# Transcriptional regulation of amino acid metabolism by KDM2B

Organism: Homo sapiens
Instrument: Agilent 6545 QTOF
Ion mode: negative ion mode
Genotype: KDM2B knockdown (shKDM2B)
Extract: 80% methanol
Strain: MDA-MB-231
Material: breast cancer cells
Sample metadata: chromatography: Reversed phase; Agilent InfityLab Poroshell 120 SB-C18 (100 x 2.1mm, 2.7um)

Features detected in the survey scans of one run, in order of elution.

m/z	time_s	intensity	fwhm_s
463.0015	893	5.5e4	9
434.9892	893	4.8e4	13
657.0597	893	4.8e4	11
287.1217	894	2.3e5	6
418.9956	894	5.0e4	7
511.1412	894	3.9e4	3
431.0146	894	5.9e4	34
370.9946	894	3.9e4	5
301.0123	895	4.0e4	4
465.0178	896	5.5e4	5
315.2542	896	3.9e4	7
509.0053	897	6.0e4	35
466.9956	897	5.8e4	46
334.9953	897	3.9e4	7
333.0778	897	1.2e5	6
393.0983	897	9.0e4	4
533.0047	897	6.9e4	5
502.9952	897	5.9e4	7
595.0418	897	5.5e4	11
415.0799	897	5.5e4	3
477.0172	897	4.8e4	10
721.0314	897	3.6e4	21
102.9553	898	8.4e4	3
540.9917	898	8.1e4	36
615.0083	898	7.7e4	4
531.0077	898	7.7e4	42
593.0251	898	5.7e4	6
603.0072	898	4.9e4	18
761.0252	898	3.8e4	55
451.0378	898	4.5e4	4
447.0082	898	4.5e4	14
575.0344	898	3.9e4	3
478.9958	899	4.5e4	9
239.0670	899	4.3e4	3
377.2577	899	5.0e4	5
561.0177	900	6.4e4	6
541.0121	900	5.4e4	9
625.0313	900	4.1e4	16
627.0499	900	3.8e4	2
545.0238	900	6.3e4	16
467.0147	900	5.8e4	6
575.0155	900	5.4e4	30
458.9894	900	4.3e4	5
547.0206	901	7.1e4	19
543.0263	901	6.3e4	17
497.0054	901	5.5e4	6
729.0550	901	4.0e4	6
311.2234	902	9.6e4	16
488.9989	902	6.4e4	35
500.9990	902	5.7e4	6
463.0213	902	5.2e4	12
464.9990	902	5.0e4	3
470.9887	902	4.4e4	9
459.0089	902	3.9e4	7
315.1818	903	5.0e4	8
396.9915	903	4.1e4	22
775.0407	903	4.0e4	22
357.2280	903	3.8e4	5
571.0216	904	5.1e4	21
285.1260	904	2.2e5	5
287.2233	904	9.1e4	6
241.1810	904	7.3e4	4
463.0014	904	6.0e4	4
503.0138	904	5.2e4	4
729.0180	904	4.5e4	48
557.0247	905	4.8e4	11
249.1529	905	6.6e4	20
180.9880	905	5.2e4	20
584.9989	905	4.4e4	8
465.0179	906	5.9e4	51
499.0021	906	5.6e4	36
533.0036	906	5.2e4	4
353.1798	906	4.2e4	13
341.1792	907	1.0e5	12
345.1678	907	8.0e4	4
565.0120	907	6.8e4	30
607.0205	907	6.3e4	66
593.0255	907	5.2e4	29
539.0155	907	4.8e4	6
559.0027	907	4.4e4	6
371.0148	907	4.1e4	121
215.1649	909	3.7e5	4
483.1086	909	9.9e4	6
615.0079	909	5.3e4	19
535.0198	909	5.7e4	4
129.0545	909	5.3e4	10
301.0122	909	4.4e4	17
343.2130	910	2.8e5	5
415.0212	910	5.1e4	43
445.0107	910	4.0e4	3
313.0790	910	3.7e4	17
243.1963	911	2.3e5	5
284.2228	911	5.1e4	4
503.0137	911	4.6e4	4
589.0315	911	4.5e4	4
559.0215	911	4.4e4	14
727.0407	911	4.3e4	5
695.0347	911	3.9e4	24
311.1322	912	1.3e5	4
563.0140	912	6.5e4	21
611.0339	912	5.6e4	22
571.0214	912	4.7e4	31
447.0855	912	2.9e5	4
461.0796	912	2.6e5	4
493.0911	912	2.4e5	4
539.1132	912	1.1e5	4
469.1099	912	8.5e4	3
538.1169	912	8.1e4	4
533.0043	912	6.7e4	17
381.1080	912	6.6e4	3
451.0019	912	6.2e4	15
543.0082	912	5.3e4	14
553.1293	912	5.1e4	5
645.0386	912	5.0e4	43
638.1581	912	4.5e4	3
851.2124	912	4.5e4	3
679.0601	912	4.2e4	8
403.0021	912	4.2e4	16
394.9951	912	3.7e4	9
351.1850	913	6.6e4	12
351.0089	913	5.8e4	37
525.0306	913	5.6e4	3
621.0367	913	4.6e4	3
681.0165	913	3.9e4	38
627.0490	913	3.8e4	9
343.0007	913	3.8e4	30
543.0261	914	4.6e4	6
434.9897	914	3.8e4	7
733.0283	915	6.8e4	11
545.0059	915	4.9e4	5
643.0208	915	3.7e4	15
311.2233	916	1.3e5	7
527.0145	916	5.0e4	25
381.0184	916	4.5e4	56
765.0352	916	4.0e4	54
589.0315	916	3.9e4	16
691.0210	916	3.7e4	8
507.0069	916	6.6e4	20
617.0041	916	5.5e4	40
485.0053	916	5.3e4	25
703.3033	916	3.9e4	3
621.0185	916	3.8e4	4
479.0141	916	3.6e4	4
283.1916	917	1.1e5	4
701.0223	917	6.3e4	69
511.0017	917	5.8e4	32
227.1648	917	5.2e4	4
241.1810	917	5.1e4	5
435.0078	917	5.0e4	29
543.0081	917	4.7e4	40
747.0460	917	4.7e4	25
497.0057	917	4.7e4	13
539.0149	917	4.2e4	8
667.0220	917	3.8e4	22
340.1875	918	1.1e5	3
278.0512	918	5.7e4	35
495.0075	918	5.3e4	5
719.0129	918	4.4e4	18
751.0183	918	4.2e4	59
287.0396	918	4.0e4	4
300.9917	918	3.8e4	5
243.1602	918	4.9e4	7
557.0247	919	4.9e4	7
661.0330	919	4.2e4	16
622.9932	919	4.0e4	14
269.1310	919	2.8e5	8
349.0558	919	7.5e4	123
547.0206	919	4.3e4	8
247.1700	920	7.2e4	4
215.1650	920	4.9e4	5
206.0496	921	9.0e4	143
415.0024	921	3.9e4	7
327.2176	922	5.3e4	8
495.0282	922	4.4e4	26
194.0295	922	5.8e4	164
180.8987	922	5.4e4	4
516.9940	922	4.3e4	5
409.1083	923	9.0e4	5
469.0289	923	6.0e4	9
577.0125	923	5.1e4	22
503.0148	923	4.7e4	4
477.0178	923	3.7e4	3
715.0405	923	6.4e4	58
493.0107	923	5.9e4	17
525.0176	923	4.9e4	21
475.0013	923	4.1e4	8
635.0144	923	3.7e4	19
339.2003	924	7.6e4	71
541.0121	924	4.8e4	6
479.0141	925	4.0e4	5
591.0279	925	3.7e4	8
255.1964	925	7.3e4	4
563.0141	925	5.1e4	30
180.9880	925	5.0e4	8
545.0057	925	4.6e4	6
355.1954	926	8.5e4	12
548.9982	926	5.3e4	10
535.0020	926	4.7e4	26
687.0048	926	4.5e4	55
783.0253	926	3.8e4	13
625.0314	926	3.8e4	4
609.0193	926	3.8e4	19
654.9997	927	4.8e4	59
611.0157	927	4.1e4	23
591.0085	927	3.7e4	18
144.9908	928	9.7e4	14
287.0395	928	4.2e4	6
623.0159	928	3.7e4	6
243.1964	928	3.7e4	5
293.0691	928	4.8e4	187
647.0130	928	4.6e4	13
447.0274	928	4.3e4	13
509.0052	928	4.1e4	17
502.9953	928	4.0e4	6
448.3073	929	3.4e5	4
145.0281	929	8.3e4	5
267.1601	929	7.9e4	4
287.2233	929	7.1e4	5
475.0209	929	4.0e4	28
497.0245	929	4.0e4	18
615.0074	930	4.5e4	10
281.0455	930	1.2e5	259
305.1870	932	1.5e5	5
262.1816	932	6.7e4	4
540.9915	932	4.4e4	7
441.0983	932	2.5e5	4
549.0176	932	4.3e4	5
364.0681	932	4.1e4	19
584.9992	932	3.7e4	7
589.0112	932	3.7e4	6
453.2868	933	2.3e5	4
407.2812	933	1.1e5	4
498.2909	933	7.3e4	5
451.0023	933	4.1e4	18
582.3432	933	4.0e4	5
453.0992	933	1.2e5	5
361.1079	933	5.3e4	2
547.0026	933	4.2e4	11
503.0148	933	3.8e4	14
129.0198	934	6.0e4	44
180.8987	934	5.1e4	4
341.1791	935	2.2e5	6
215.1649	935	6.6e4	4
256.1920	935	5.1e4	3
613.0315	935	3.7e4	10
255.2330	936	1.1e5	16
241.1810	936	5.9e4	4
299.2227	936	4.1e4	8
250.0570	937	1.6e5	142
547.0209	937	3.8e4	50
545.0243	937	3.7e4	9
581.0049	937	4.0e4	32
409.0942	938	6.7e4	3
145.0280	939	8.5e4	9
315.2537	940	1.5e5	5
579.0284	940	3.8e4	6
243.1964	941	4.3e4	4
351.1929	942	3.0e5	4
341.1642	942	2.4e5	4
234.1859	942	5.0e4	4
313.2385	942	1.6e5	6
351.0477	942	5.2e4	8
286.9968	942	4.2e4	27
385.0109	943	3.9e4	148
448.3075	943	3.8e4	4
287.2233	943	2.9e5	7
579.0078	945	3.7e4	7
293.1797	945	5.9e4	6
180.9880	946	4.9e4	5
257.2122	947	1.3e5	5
144.9908	947	8.7e4	6
459.0648	949	2.0e5	4
451.0025	949	3.8e4	3
160.9755	949	3.8e4	3
229.1808	949	3.3e5	4
273.1272	949	6.2e4	22
351.0476	950	4.6e4	5
525.0177	950	3.9e4	16
235.1700	952	3.4e5	4
470.0878	952	2.0e5	4
349.1800	952	5.3e4	4
419.0324	952	4.7e4	67
291.1601	953	3.0e5	6
343.2129	953	5.4e4	7
348.1846	953	3.8e4	3
451.0027	955	3.9e4	7
363.0722	955	3.8e4	16
255.1964	956	5.8e4	4
241.1809	956	1.8e5	4
247.0585	956	1.7e5	6
145.0280	956	8.7e4	10
160.9754	956	4.0e4	11
222.0247	956	4.0e4	175
161.0232	957	4.8e4	5
604.3308	958	5.6e4	7
192.9283	958	4.5e4	9
144.9907	958	1.0e5	6
325.1482	958	3.9e4	7
315.2539	959	2.8e5	5
329.2338	961	8.3e4	10
497.3485	961	3.7e4	4
327.2176	961	5.4e4	5
291.1601	962	3.4e5	5
206.0497	962	9.5e4	45
103.0230	963	7.4e4	8
102.9553	964	9.3e4	41
201.0220	964	6.1e4	173
291.0077	965	1.2e5	4
297.2440	965	5.8e4	2
129.0545	965	5.2e4	6
257.2122	965	4.5e4	4
269.0060	965	3.7e4	42
311.2233	967	7.9e4	6
439.1190	968	2.7e5	5
161.0232	968	6.2e4	10
279.0535	970	8.9e4	244
317.1869	972	1.5e5	4
371.2437	972	7.7e4	5
381.1133	972	4.9e4	2
419.0322	972	4.3e4	11
451.0023	972	3.8e4	5
255.1964	972	5.8e4	5
229.1805	972	5.8e4	4
291.1601	973	9.7e4	5
146.0109	973	4.8e4	161
145.0280	973	9.0e4	10
286.9966	973	4.2e4	10
247.0585	974	1.9e5	6
321.2104	974	1.1e5	17
409.1080	974	5.7e4	4
343.2128	974	4.1e4	5
247.0280	974	2.0e5	21
103.0230	974	7.4e4	9
415.3186	975	3.3e5	4
427.0979	975	3.1e5	4
287.2232	975	1.6e5	6
333.1353	975	1.1e5	5
473.1043	975	6.5e4	5
307.1586	976	1.3e5	7
180.9879	976	5.4e4	6
257.2122	976	4.6e4	4
355.1953	978	3.9e4	7
517.1288	979	6.6e4	6
481.0124	979	4.1e4	110
269.2126	980	3.8e5	4
207.0460	980	1.0e5	268
333.0806	980	8.8e4	86
451.0383	980	3.7e4	10
512.2996	981	1.4e5	5
295.0604	981	5.0e4	192
379.2165	982	7.5e4	9
180.8987	982	5.5e4	12
129.0197	982	6.1e4	99
188.9323	982	3.9e4	27
145.0280	983	9.7e4	9
305.1758	984	6.9e4	8
251.9688	984	4.0e4	44
451.0026	984	3.8e4	4
363.0285	984	3.8e4	4
247.0585	985	2.0e5	12
313.1578	985	9.3e4	14
247.0281	987	2.1e5	4
311.2233	990	1.6e5	4
335.0727	990	6.8e4	165
315.2177	990	6.7e4	3
483.1088	991	1.1e5	4
145.0280	991	9.6e4	18
345.0615	991	5.2e4	172
305.1870	991	5.1e4	53
255.1963	991	1.7e5	3
144.9907	991	8.8e4	6
397.1387	991	8.6e4	8
291.0658	992	1.5e5	16
283.2277	992	9.9e4	5
299.2227	992	2.3e5	4
161.0232	992	5.4e4	57
192.9282	992	4.6e4	13
391.2858	993	4.2e4	3
416.3388	993	3.7e4	4
437.2919	993	5.1e4	3
451.0025	993	3.9e4	4
180.8987	994	4.5e4	3
206.0495	995	9.0e4	15
315.2537	995	4.2e4	6
451.0380	995	3.9e4	13
512.2996	996	1.5e5	4
247.0280	996	2.1e5	7
188.9323	996	3.9e4	3
102.9553	997	9.0e4	18
503.1311	998	6.3e4	5
273.1270	998	4.5e4	3
413.0247	998	3.9e4	18
277.1920	998	5.0e4	88
545.0246	999	3.7e4	46
538.3157	1001	1.2e5	9
299.1490	1001	6.3e4	9
371.2438	1001	4.4e4	5
283.0006	1001	4.3e4	135
257.1759	1003	8.9e4	3
180.9880	1004	5.9e4	11
